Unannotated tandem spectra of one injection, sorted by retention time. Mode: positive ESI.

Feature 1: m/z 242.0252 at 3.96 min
strong (>30%): 105.071 120.079 133.048 133.110 134.094 141.050 148.076 155.042 158.095 160.008 160.074 176.102 186.016 189.097 191.115 200.036 201.107 204.025 205.764 217.104 222.047
medium (5-30%): 112.054 122.094 130.065 145.164 147.089 178.012 178.984 188.065 202.024 210.066 223.048 233.077 238.065

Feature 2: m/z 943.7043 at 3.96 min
strong (>30%): 431.201
medium (5-30%): 230.151 308.187 347.963 355.049 365.239 403.766 431.117 432.211 433.214 442.129 447.162 448.169 453.208 465.222 467.177 470.159 471.143 471.325 483.173 493.176 497.100 510.164 511.185 514.083 534.125 536.156 559.161 563.020 592.835 594.110 669.213 684.243 814.183 928.076 934.947

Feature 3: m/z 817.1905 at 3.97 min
strong (>30%): 191.115 234.122 288.133 289.136 409.222
medium (5-30%): 122.094 145.916 146.093 158.091 179.856 183.920 191.156 198.254 213.097 217.096 219.112 235.107 236.103 246.121 247.126 261.892 290.140 305.273 320.167 329.052 350.832 369.233 391.210 410.225 411.224 431.209 432.199 456.161 510.167 510.798 619.168

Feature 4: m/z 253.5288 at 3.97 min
strong (>30%): 103.054 105.069 118.065 118.973 121.080 130.062 132.046 133.048 134.953 143.083 148.072 158.098 159.058 160.009 161.049 164.009 174.019 189.102 201.103 207.964 208.034 214.030 217.106 218.050 219.979 222.040 222.092 223.075 224.090 227.058 229.058 232.021 233.090 242.096 245.048 247.067

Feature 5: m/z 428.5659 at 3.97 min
strong (>30%): 213.101
medium (5-30%): 129.081 155.927 156.081 158.096 159.098 191.121 224.086 229.068 231.108 233.079 233.098 237.117 237.927 237.967 240.939 241.092 242.099 247.101 252.105 253.104 256.103 257.061 257.111 261.052 272.072 275.076 276.047 289.128 290.082 319.138 320.142 321.083 341.139 346.654 398.449

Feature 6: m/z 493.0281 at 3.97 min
strong (>30%): 159.097 257.053 275.060 276.063 302.099 366.130 432.210 447.172 456.174 464.185 465.174 466.187
medium (5-30%): 135.041 155.897 158.107 166.090 178.014 233.077 247.073 256.091 258.052 265.048 281.710 290.077 309.089 336.093 388.131 417.868 428.690 431.071 431.190 448.169 449.424 463.249 465.106 465.207

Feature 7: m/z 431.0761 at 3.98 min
strong (>30%): 213.099 281.079 366.131
medium (5-30%): 99.068 127.146 148.079 158.096 198.091 211.076 214.104 221.964 225.089 227.070 233.099 233.238 235.072 241.093 246.279 251.070 253.089 256.105 280.098 282.086 290.080 293.073 308.085 309.073 319.138 328.144 331.211 333.653 350.251 367.131 424.157 428.200 428.700

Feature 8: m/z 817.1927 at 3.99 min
strong (>30%): 191.117 288.133 409.226 410.225 431.204
medium (5-30%): 107.936 159.833 180.067 192.120 197.121 208.201 216.100 217.096 234.122 234.925 235.108 235.139 246.125 247.164 248.140 264.194 266.846 288.192 290.144 340.145 348.852 374.225 411.215 432.207 433.202 448.163 467.169 479.923 638.115 713.081 726.805

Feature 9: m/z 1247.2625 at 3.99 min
strong (>30%): 431.203 432.210
medium (5-30%): 197.219 257.103 280.199 281.046 310.038 380.333 430.357 432.055 433.208 446.749 449.204 506.217 621.165 655.053 706.961 716.582 725.121 725.818 825.038 860.787 884.693 919.282 941.000 1019.886 1052.656 1058.955
weak (<5%): 492.315 869.638

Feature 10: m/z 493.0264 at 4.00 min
strong (>30%): 124.041 131.031 185.931 214.060 233.068 246.120 247.066 258.060 272.065 281.083 293.081 303.984 367.025 367.134 388.842 404.198 411.283 432.206 447.176 448.180 465.179
medium (5-30%): 132.853 243.044 309.096 354.881 374.926 396.826 416.137 436.157 441.209 466.193 470.142
weak (<5%): 244.250

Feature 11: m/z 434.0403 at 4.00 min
strong (>30%): 99.068 281.080 309.077 366.132
medium (5-30%): 100.069 197.098 211.078 213.097 225.095 227.070 242.098 251.066 253.083 282.082 308.091 338.098 367.136 368.139 431.202 432.207
weak (<5%): 163.040 214.098 219.973 238.060 240.078 256.110 266.069 268.070 341.766 365.833

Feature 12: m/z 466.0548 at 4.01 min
strong (>30%): 99.064 145.076 172.110 180.043 191.123 195.087 208.083 214.987 225.089 235.261 239.072 240.078 256.984 263.005 269.080 281.083 282.088 284.024 293.111 295.093 314.911 320.085 322.089 326.973 338.101 347.159 364.890 367.131 398.175 400.147 432.254 445.097
medium (5-30%): 156.953 236.925 253.083 448.201

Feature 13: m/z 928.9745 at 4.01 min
strong (>30%): 496.089 497.098 498.087
medium (5-30%): 107.963 178.833 186.983 206.035 215.048 216.021 217.014 368.870 372.971 373.263 431.200 432.203 434.873 435.413 437.654 447.957 494.442 495.292 495.376 495.930 496.005 496.205 498.286 499.088 505.216 525.783 547.949 557.264 652.936 797.995 851.714 895.685 925.999

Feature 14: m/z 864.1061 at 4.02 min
strong (>30%): 431.201
medium (5-30%): 104.971 105.016 161.010 213.100 256.105 264.922 312.933 338.693 339.001 346.054 356.784 367.941 394.810 423.154 423.399 424.822 431.278 432.207 433.205 434.998 456.153 477.024 493.871 506.221 521.211 533.951 578.875 596.884 633.734 664.726 783.628 798.946
weak (<5%): 594.130

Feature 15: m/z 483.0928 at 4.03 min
strong (>30%): 121.063 130.065 132.080 159.093 187.086
medium (5-30%): 103.053 112.988 115.053 116.108 122.067 132.846 133.084 144.083 144.102 145.016 160.098 170.059 188.090 199.085 236.099 249.114 250.121 251.120 252.131 273.130 278.109 278.140 279.154 289.121 307.142 308.152 318.158 319.179 322.915 324.181 346.141

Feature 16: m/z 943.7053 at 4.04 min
strong (>30%): 336.864 366.980 391.807 417.141 433.986 456.145 457.136 508.234 517.089 623.952 641.428 647.729 653.720 658.813 680.262 699.688 711.764 728.889 736.733 755.253 770.795 774.280 774.956 797.748 832.516
medium (5-30%): 463.207 533.809 683.151

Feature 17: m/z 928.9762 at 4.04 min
strong (>30%): 496.092 497.095 498.092
medium (5-30%): 190.021 200.004 206.039 208.034 217.824 294.831 310.126 406.354 494.486 499.091 500.074 501.094 824.479
weak (<5%): 177.990 291.074 357.048 391.070 414.474 418.756 431.721 451.063 457.907 473.103 475.005 493.659 494.739 496.821 499.509 505.210 538.930 600.634 926.193 927.162

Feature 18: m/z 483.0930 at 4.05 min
strong (>30%): 130.064 132.081 159.091 187.085
medium (5-30%): 108.919 117.059 121.064 131.067 132.166 133.084 136.074 144.079 160.091 188.087 193.097 195.110 201.117 206.170 236.110 250.122 251.130 252.133 256.114 273.138 278.139 279.145 307.145 318.167 324.174 351.183 481.263
weak (<5%): 103.057 115.056 122.068 142.069 289.087

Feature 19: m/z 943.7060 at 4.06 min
strong (>30%): 163.027 435.168 455.831 456.155 457.150 458.156 459.168 474.892 477.103 505.230 507.220 510.053 579.043 619.064 627.352 634.801 659.712 708.078 722.840 735.124 770.016 784.827 793.981 845.678
medium (5-30%): 314.833 324.860 382.806 408.423 462.081 477.194 488.099 490.705 506.201 692.143 708.730 731.992

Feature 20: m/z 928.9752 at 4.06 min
strong (>30%): 496.090 498.091
medium (5-30%): 136.077 183.052 206.037 214.016 404.931 431.197 443.185 456.150 495.666 497.093 499.093 535.866 776.741
weak (<5%): 186.004 203.033 264.035 366.138 410.033 431.092 435.168 480.098 493.358 494.464 495.164 500.110 503.279 505.250 544.004 559.781 565.043

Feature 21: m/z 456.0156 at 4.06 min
strong (>30%): 95.052 119.970 142.905 162.086 163.093 190.087 195.921 277.103 312.025 331.211 331.400 337.047 381.063 434.152
medium (5-30%): 219.876 281.073 425.791

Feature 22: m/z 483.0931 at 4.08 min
strong (>30%): 121.064 130.066 132.080 159.092 187.086
medium (5-30%): 101.047 103.052 105.068 122.971 122.986 131.068 133.085 142.059 144.080 160.093 170.056 185.007 188.087 201.106 208.049 211.919 218.096 236.104 250.121 263.128 278.118 279.155 281.084 307.141 318.159 324.175 347.173 366.125 366.168 448.201
weak (<5%): 193.095

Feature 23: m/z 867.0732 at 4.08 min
strong (>30%): 366.131 434.170 435.172
medium (5-30%): 281.081 309.074 367.136 431.203 432.211 436.173
weak (<5%): 99.067 456.146

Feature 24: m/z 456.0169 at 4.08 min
strong (>30%): 99.070 162.085 190.032 208.100 241.072 264.022 265.094 272.093 315.020 321.011 322.061 343.029 367.125 367.167 370.883 386.060 386.201 429.123 447.123
medium (5-30%): 232.251 253.721 338.231 352.179 451.832

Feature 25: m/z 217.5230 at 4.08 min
strong (>30%): 96.029 115.044 141.069 142.038 152.079 153.064 156.096 157.102 165.079 168.056 169.061 179.059 181.065 194.084 195.075 209.048
medium (5-30%): 152.059 169.159 197.054 211.068 212.920

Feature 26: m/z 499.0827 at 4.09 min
strong (>30%): 121.064 130.065 132.080 158.063 175.087 322.151
medium (5-30%): 99.062 121.008 122.067 127.847 131.070 132.044 132.106 133.087 169.097 172.976 176.090 177.091 184.063 187.085 214.100 218.073 235.110 236.921 252.140 260.120 278.908 323.165 332.858 335.171 363.151 366.125 375.092 377.095 430.080 434.164

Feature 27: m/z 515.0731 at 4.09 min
strong (>30%): 121.065 130.063 132.081
medium (5-30%): 105.071 111.090 115.052 117.052 122.995 123.955 131.065 132.046 133.086 138.090 146.059 159.093 160.039 160.092 162.090 164.073 174.051 175.058 175.086 176.060 177.106 184.990 185.082 187.082 200.136 230.109 252.973 293.145 322.125 329.157 356.158 361.105 471.195

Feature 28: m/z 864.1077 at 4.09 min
strong (>30%): 366.134 431.203 434.168 435.173
medium (5-30%): 232.767 299.156 309.075 367.133 432.207 456.158
weak (<5%): 99.070 161.878 281.085 282.087 303.676 304.109 307.021 326.088 338.122 433.214 547.143 613.846

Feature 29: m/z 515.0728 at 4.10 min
strong (>30%): 132.081 174.055
medium (5-30%): 94.986 115.056 117.063 120.045 121.064 122.068 128.045 130.065 131.073 133.083 146.060 148.034 158.055 170.995 171.055 177.101 187.085 188.084 202.044 208.040 235.102 249.108 252.137 257.096 264.129 276.087 293.077 295.084 336.988 339.016 349.008 366.131 379.057 400.872

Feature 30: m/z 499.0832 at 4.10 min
strong (>30%): 130.067 132.081 175.087 322.159
medium (5-30%): 99.008 112.926 121.065 131.070 132.036 133.048 133.085 142.991 149.019 157.070 159.062 160.100 161.989 166.871 173.066 176.089 202.095 241.926 252.101 281.085 295.141 295.727 298.137 299.101 309.107 318.893 323.219 341.170 366.144 435.160 466.185 481.268

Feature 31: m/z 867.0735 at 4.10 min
strong (>30%): 366.132 431.197 432.210 434.171 435.172 456.147
medium (5-30%): 127.913 172.863 213.109 281.160 307.238 308.083 309.072 367.136 381.965 398.835 414.223 430.185 432.308 436.177 437.151 457.136 458.171 464.845 465.128 465.442 478.834 505.228 536.747 565.801 577.100 577.229 579.397 599.108 750.001 829.969

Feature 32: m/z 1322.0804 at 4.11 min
strong (>30%): 107.961 173.070 456.153 457.157 458.157 459.172 463.126 505.224 570.725 644.845 669.811 720.771 806.056 829.802 842.140 867.041 924.595 997.548 1027.586 1265.166 1279.350 1308.660
medium (5-30%): 431.208 496.081 506.239 623.788 701.906 703.700 845.742 862.873 913.072 926.775 993.667 1017.740 1109.022 1249.985

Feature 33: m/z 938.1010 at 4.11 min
strong (>30%): 185.137 456.154 505.216 506.228 506.266 507.229 519.010
medium (5-30%): 195.006 203.067 298.716 331.933 346.744 436.386 457.154 460.803 496.074 496.121 496.773 500.105 500.555 504.186 504.995 521.902 522.511 523.841 543.852 556.799 589.840 608.243 616.117 632.772 648.636 685.228 725.116 727.664 873.888

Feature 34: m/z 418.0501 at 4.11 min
strong (>30%): 113.083 117.073 197.054 210.958 265.084 294.080 319.381 350.065 350.142
medium (5-30%): 95.064 112.069 146.058 217.093 219.086 219.109 219.858 257.189 266.090 267.029 267.091 321.961 331.211

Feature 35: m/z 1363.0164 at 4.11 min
strong (>30%): 496.092 498.087 659.948
medium (5-30%): 208.032 314.058 359.659 362.260 373.452 385.795 394.273 403.083 450.818 456.141 457.159 497.110 498.020 499.090 499.127 505.219 507.207 523.504 629.248 648.884 800.049 833.792 881.671 885.641 888.552 972.687 982.588 1010.514 1144.670 1233.951 1289.593 1335.319

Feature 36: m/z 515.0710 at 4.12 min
strong (>30%): 102.064 115.050 117.063 121.061 122.068 131.081 132.082 133.059 133.083 148.073 174.055 187.078 236.108
medium (5-30%): 99.072 105.067 130.067 142.076 145.926 146.063 147.065 149.032 159.098 175.047 199.088 202.050 202.115 211.097 243.172 290.898 330.162 343.048 363.049 379.151 382.822 389.042 400.052

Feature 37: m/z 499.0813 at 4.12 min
strong (>30%): 99.098 103.051 121.064 132.082 144.073 157.103 159.104 175.086 254.131 322.156 349.194 353.125 366.133
medium (5-30%): 122.057 130.064 132.035 144.047 157.077 158.066 159.082 176.092 188.016 203.038 223.048 232.121 239.080 253.104 258.122 281.093 308.093 321.361 334.162 338.140 370.949 464.180 472.208

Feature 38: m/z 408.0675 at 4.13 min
strong (>30%): 241.083 242.089 282.110 283.098 339.932 340.150
medium (5-30%): 118.031 122.103 133.060 146.020 148.081 156.920 180.971 191.121 194.212 211.086 213.090 219.045 219.101 234.112 235.127 237.103 238.096 241.187 246.129 248.097 253.091 259.031 259.954 260.005 266.117 271.913 284.101 293.085 294.107 300.894

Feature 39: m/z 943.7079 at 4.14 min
strong (>30%): 169.056 202.095 261.059 278.918 343.136 352.990 360.047 432.933 442.318 456.141 456.791 470.967 496.063 496.103 496.138 505.241 506.203 510.100 514.097 521.125 550.258 577.760 579.052 606.310 617.782 634.195 678.747 704.318 720.728 726.011 754.159 790.026 853.312 864.558 929.485 933.427

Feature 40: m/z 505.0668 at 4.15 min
strong (>30%): 101.959 131.067 132.083 133.087 139.013 184.007 187.064 190.917 218.094 233.971 236.202 237.062 255.035 313.958 330.951 343.217 353.132 365.126 401.143 407.137 450.163
medium (5-30%): 251.037 297.856 443.029 483.650 488.371 490.123

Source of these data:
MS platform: maXis
Preparation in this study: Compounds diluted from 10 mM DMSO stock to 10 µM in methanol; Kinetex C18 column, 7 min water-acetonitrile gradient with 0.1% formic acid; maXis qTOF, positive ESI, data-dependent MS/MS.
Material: natural product library compound MLS001158986
Method: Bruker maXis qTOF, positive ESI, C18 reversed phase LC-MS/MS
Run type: standard
Dataset: NIH Natural Products Library
